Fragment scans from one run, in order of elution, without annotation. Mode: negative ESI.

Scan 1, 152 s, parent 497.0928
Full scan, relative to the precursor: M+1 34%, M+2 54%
# Peak m/z	RelativeIntensity
87.9923	705
223.8528	1000
384.0362	791
474.9233	813

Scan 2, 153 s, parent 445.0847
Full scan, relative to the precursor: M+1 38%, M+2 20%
# Peak m/z	RelativeIntensity
66.0673	26
89.0414	1000
129.8837	26
162.0409	27
169.9552	33
282.9948	170
339.0019	121
355.0350	601
357.0143	75
445.0849	556

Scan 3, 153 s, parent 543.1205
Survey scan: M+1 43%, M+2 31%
# Peak m/z	RelativeIntensity
89.0414	721
103.8897	79
170.8776	85
277.2171	92
281.0155	224
282.9956	110
300.0941	105
339.0020	120
355.0365	102
371.0656	1000
371.4357	84
445.0830	133
461.1152	203
502.5359	94
543.1129	127

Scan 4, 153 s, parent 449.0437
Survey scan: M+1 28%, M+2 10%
# Peak m/z	RelativeIntensity
81.0017	210
89.0414	504
179.9880	213
180.0138	196
182.1099	236
225.0073	337
227.0048	536
268.9424	833
299.0266	616
342.9619	1000
358.9930	639
377.0033	351
382.3011	222
449.0430	742

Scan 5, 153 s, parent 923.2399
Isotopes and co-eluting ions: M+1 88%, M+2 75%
# Peak m/z	RelativeIntensity
89.0414	395
208.9759	14
223.0272	11
281.0160	175
282.9952	71
299.0266	106
339.0026	72
355.0334	48
357.0135	22
371.0660	1000
389.0781	30
445.0844	109
461.1162	346
593.1238	23

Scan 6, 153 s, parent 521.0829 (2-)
# Peak m/z	RelativeIntensity
51.7989	11
59.0124	422
89.0414	645
101.6762	12
140.8123	14
149.0088	21
167.0187	16
170.6504	13
183.6550	12
208.9763	22
223.0278	28
264.9872	13
268.9418	12
281.0163	212
282.9949	153
299.0267	179
301.0061	23
308.9368	11
339.0036	110
340.9829	302
342.9615	23
355.0353	38
357.0152	23
371.0661	1000
373.0460	18
375.0235	23
389.0787	32
398.9713	34
415.0022	77
416.9794	13
431.0334	128
445.0867	88
449.0424	15
461.1169	148
505.0498	18
521.0835	213

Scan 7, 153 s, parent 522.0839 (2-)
# Peak m/z	RelativeIntensity
59.0124	505
66.0941	27
77.3044	31
84.8248	30
89.0414	732
90.0407	84
185.3488	37
214.1782	31
242.5060	36
281.0174	70
282.0172	139
282.9951	74
283.9957	139
299.0267	130
300.0266	136
340.0039	92
340.9818	141
341.9822	213
356.0350	93
358.0135	53
371.0666	335
372.0666	1000
374.0498	35
399.9705	62
416.0018	68
431.0336	38
432.0330	155
446.0891	87
462.1187	143
522.0838	286

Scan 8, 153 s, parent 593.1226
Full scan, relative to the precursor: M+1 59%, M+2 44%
# Peak m/z	RelativeIntensity
60.9962	79
89.0414	1000
132.8931	89
204.1987	105
214.1727	112
260.7110	95
340.9832	185
431.0348	105
438.3613	111
593.1236	414

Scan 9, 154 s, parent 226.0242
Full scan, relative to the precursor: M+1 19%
# Peak m/z	RelativeIntensity
50.9945	6
74.9893	22
75.9891	12
76.9862	13
91.9608	7
92.9997	11
93.9991	13
94.9966	20
150.0074	13
151.0052	9
152.0086	9
181.9153	8
209.9757	15
209.9947	21
226.0260	1000

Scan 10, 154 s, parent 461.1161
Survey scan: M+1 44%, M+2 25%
# Peak m/z	RelativeIntensity
89.0414	844
208.9767	12
223.0269	21
233.7576	11
264.9835	50
281.0159	283
282.9950	72
299.0264	20
339.0034	179
355.0350	77
357.0135	29
371.0660	1000
445.0851	94
461.1142	28

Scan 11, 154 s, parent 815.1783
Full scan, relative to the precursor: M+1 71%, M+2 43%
# Peak m/z	RelativeIntensity
89.0415	691
127.9265	460
188.8434	548
227.0429	516
347.8729	527
490.9987	1000
597.1689	581
770.1398	639

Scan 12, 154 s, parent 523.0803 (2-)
# Peak m/z	RelativeIntensity
53.3529	47
53.8936	44
59.0124	667
63.7426	54
66.7085	56
89.0414	856
91.0384	141
213.7235	60
281.0155	60
283.0161	107
284.9923	102
299.0245	76
301.0251	162
305.3915	71
341.0021	100
341.9861	66
342.9810	141
357.0327	79
366.1222	64
371.0670	203
372.0666	185
373.0640	1000
417.0020	89
433.0293	216
447.0825	180
463.1131	197
523.0803	250
547.6417	67

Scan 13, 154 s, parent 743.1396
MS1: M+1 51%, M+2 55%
# Peak m/z	RelativeIntensity
89.0414	621
152.9599	205
490.9992	1000
653.0946	504

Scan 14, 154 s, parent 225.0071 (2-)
# Peak m/z	RelativeIntensity
74.9893	1000
76.9862	500
92.9999	439
94.9966	195
149.0086	491
151.0049	449
208.9750	333
208.9937	515
243.0352	420

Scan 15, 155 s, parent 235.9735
# Peak m/z	RelativeIntensity
50.4884	26
54.0939	24
59.0124	1000
85.6350	31
114.4592	32
120.0095	30
189.5004	44
209.1541	34

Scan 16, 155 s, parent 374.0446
# Peak m/z	RelativeIntensity
89.0413	223
142.9750	93
220.9143	77
282.9960	249
283.9957	1000
358.0143	309
374.0443	616

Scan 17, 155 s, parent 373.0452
# Peak m/z	RelativeIntensity
89.0413	189
91.0208	89
136.8637	22
225.0066	26
266.9634	73
282.9950	1000
357.0139	212
373.0446	440

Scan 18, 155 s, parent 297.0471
# Peak m/z	RelativeIntensity
74.9895	37
89.0416	14
93.0001	29
139.1137	13
149.0085	739
223.0287	33
264.9846	395
281.0157	269
282.9951	58
297.0472	1000

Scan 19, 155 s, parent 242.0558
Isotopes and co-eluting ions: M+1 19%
# Peak m/z	RelativeIntensity
59.0450	10
74.9892	19
91.0207	49
92.0199	24
93.0176	44
224.0279	150
225.0261	76
226.0257	1000

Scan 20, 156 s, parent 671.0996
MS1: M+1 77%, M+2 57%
# Peak m/z	RelativeIntensity
210.7800	110
321.8898	94
400.4572	102
446.0849	94
491.0007	1000

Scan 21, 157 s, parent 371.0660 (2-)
# Peak m/z	RelativeIntensity
53.1525	46
53.2489	42
55.9829	41
59.4761	35
82.0130	39
87.6420	44
89.0414	1000
97.2582	45
108.4042	43
120.8178	52
138.0956	41
149.0086	166
201.7543	51
223.0278	659
281.0172	134
339.0026	102
371.0667	170

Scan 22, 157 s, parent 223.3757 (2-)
# Peak m/z	RelativeIntensity
74.9892	1000
93.0000	606
149.0085	731
206.9964	412
207.9968	123
241.0388	285

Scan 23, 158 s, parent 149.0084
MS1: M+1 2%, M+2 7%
# Peak m/z	RelativeIntensity
52.8931	5
59.9660	7
65.0132	8
65.9971	6
74.9893	59
92.9999	67
128.0312	5
149.0085	1000

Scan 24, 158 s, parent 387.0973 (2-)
# Peak m/z	RelativeIntensity
60.1168	94
65.3041	83
68.9356	85
74.9896	122
90.0529	89
92.9998	97
94.5709	94
149.0087	843
163.2016	94
165.0400	1000
195.9510	105
264.9851	231
297.0466	890
299.0257	179

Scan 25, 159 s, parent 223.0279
# Peak m/z	RelativeIntensity
74.9893	54
92.9998	20
149.0087	29
206.9955	20
223.0281	1000

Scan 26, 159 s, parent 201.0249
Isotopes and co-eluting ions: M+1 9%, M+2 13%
# Peak m/z	RelativeIntensity
59.0124	1000
157.0347	41
159.0137	58
201.0249	134

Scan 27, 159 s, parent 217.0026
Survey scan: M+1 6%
# Peak m/z	RelativeIntensity
59.0124	1000
72.0225	20
100.9183	21
132.9809	31
174.9915	389
217.0029	153

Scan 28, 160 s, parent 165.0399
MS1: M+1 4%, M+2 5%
# Peak m/z	RelativeIntensity
74.9893	55
91.0207	43
92.9999	69
149.0085	1000
150.0082	15
165.0399	151

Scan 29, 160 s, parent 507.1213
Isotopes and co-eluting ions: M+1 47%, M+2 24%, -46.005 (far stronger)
# Peak m/z	RelativeIntensity
51.9462	47
59.0124	172
89.0413	438
225.0072	364
246.2355	71
264.9855	66
271.2146	66
281.0158	103
282.9988	82
299.0270	90
339.0033	143
371.0662	1000
445.0812	102
461.1138	96

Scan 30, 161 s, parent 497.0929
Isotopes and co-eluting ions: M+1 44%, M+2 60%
# Peak m/z	RelativeIntensity
70.9043	807
162.9978	982
203.0271	892
436.0601	1000

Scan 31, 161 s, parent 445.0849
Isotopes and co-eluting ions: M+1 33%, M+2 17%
# Peak m/z	RelativeIntensity
65.9699	25
89.0414	1000
187.7810	33
255.8575	29
282.9945	169
339.0040	81
355.0352	363
357.0149	78
366.6574	32
445.0861	335

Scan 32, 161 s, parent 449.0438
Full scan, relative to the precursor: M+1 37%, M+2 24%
# Peak m/z	RelativeIntensity
62.0877	78
89.0414	161
111.0031	67
111.9984	74
171.9830	79
225.0078	116
227.0046	120
268.9430	916
340.9826	173
342.9621	1000
358.9917	695
377.0051	344
433.0086	84
449.0433	984

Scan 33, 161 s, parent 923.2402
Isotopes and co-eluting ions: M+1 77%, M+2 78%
# Peak m/z	RelativeIntensity
89.0415	484
151.9281	48
281.0167	257
282.9957	74
299.0268	82
339.0030	104
371.0664	1000
399.2960	46
445.0865	118
461.1144	320
600.5357	52

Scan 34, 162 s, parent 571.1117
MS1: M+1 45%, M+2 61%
# Peak m/z	RelativeIntensity
129.8374	768
164.0350	809
398.4406	913
467.1946	1000

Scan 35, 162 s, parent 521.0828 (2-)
# Peak m/z	RelativeIntensity
54.2900	20
59.0124	312
64.0489	18
72.2119	18
76.8519	18
89.0414	846
154.4794	29
251.1267	23
266.9649	37
268.9439	36
281.0165	131
282.9945	225
299.0259	137
339.0034	94
340.9827	1000
342.9619	88
355.0339	47
371.0665	673
398.9724	125
415.0028	244
431.0335	384
445.0871	73
449.0435	74
461.1166	73
498.7017	24
505.0541	63
521.0831	692
528.2946	24
539.0959	24

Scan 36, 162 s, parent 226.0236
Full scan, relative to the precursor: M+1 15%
# Peak m/z	RelativeIntensity
74.9892	25
86.9945	25
93.0000	23
94.1006	24
226.0256	1000

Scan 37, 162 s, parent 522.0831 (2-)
# Peak m/z	RelativeIntensity
52.6281	40
58.4741	42
59.0124	262
74.5408	45
75.0329	47
89.0414	825
90.0409	72
109.9786	44
137.1421	42
137.1813	50
267.9651	53
268.5177	65
282.9955	85
283.9959	164
300.0278	100
331.6125	49
340.0035	59
340.9827	479
341.9834	943
342.9630	97
343.9625	97
371.0664	133
372.0669	531
384.2284	63
390.0783	62
399.9718	192
406.9391	51
415.0020	68
416.0034	217
431.0332	137
432.0337	637
450.0473	62
462.1185	81
506.0485	129
522.0834	1000
529.8765	51

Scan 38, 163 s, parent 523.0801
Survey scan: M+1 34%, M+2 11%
# Peak m/z	RelativeIntensity
59.0123	116
62.0594	39
78.0750	44
78.9925	38
89.0414	636
90.0451	54
91.0383	99
112.9619	39
164.1252	42
179.7926	57
181.2196	45
243.2083	47
282.9935	70
284.9934	147
301.0259	73
316.2473	50
340.9799	280
341.9831	251
342.9825	736
344.9612	79
371.0670	61
373.0637	344
400.9689	163
416.9983	289
431.0357	55
432.0283	66
433.0312	617
451.0423	74
507.0520	94
523.0814	1000

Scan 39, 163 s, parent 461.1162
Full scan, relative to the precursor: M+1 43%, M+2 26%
# Peak m/z	RelativeIntensity
89.0414	721
223.0287	16
226.2540	14
264.9849	28
281.0161	223
282.9952	56
339.0031	151
355.0354	61
357.0142	15
371.0661	1000
373.0457	12
394.8017	12
445.0844	87
461.1178	22

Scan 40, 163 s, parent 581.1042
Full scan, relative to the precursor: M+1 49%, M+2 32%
# Peak m/z	RelativeIntensity
89.0415	298
113.0488	132
301.2532	142
340.9827	621
431.0317	362
521.0841	1000

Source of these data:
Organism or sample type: Homo sapiens
MS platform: Thermo Scientific Q Exactive Orbitrap
Preparation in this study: 40 µL CSF extracted with cold MeOH:MeCN:H2O (5:3:2), shaken, centrifuged; supernatant analysed by UHPLC-MS on Q Exactive or Exploris 120, positive and negative modes, metabolomics, lipidomics and oxylipin panels.
Sample: time: run-in end (before transplantation); treatment: intracerebroventricular transplantation of allogeneic neural stem cells; material: cerebrospinal fluid; clinical group: secondary progressive multiple sclerosis; method: lipidomics negative mode
Data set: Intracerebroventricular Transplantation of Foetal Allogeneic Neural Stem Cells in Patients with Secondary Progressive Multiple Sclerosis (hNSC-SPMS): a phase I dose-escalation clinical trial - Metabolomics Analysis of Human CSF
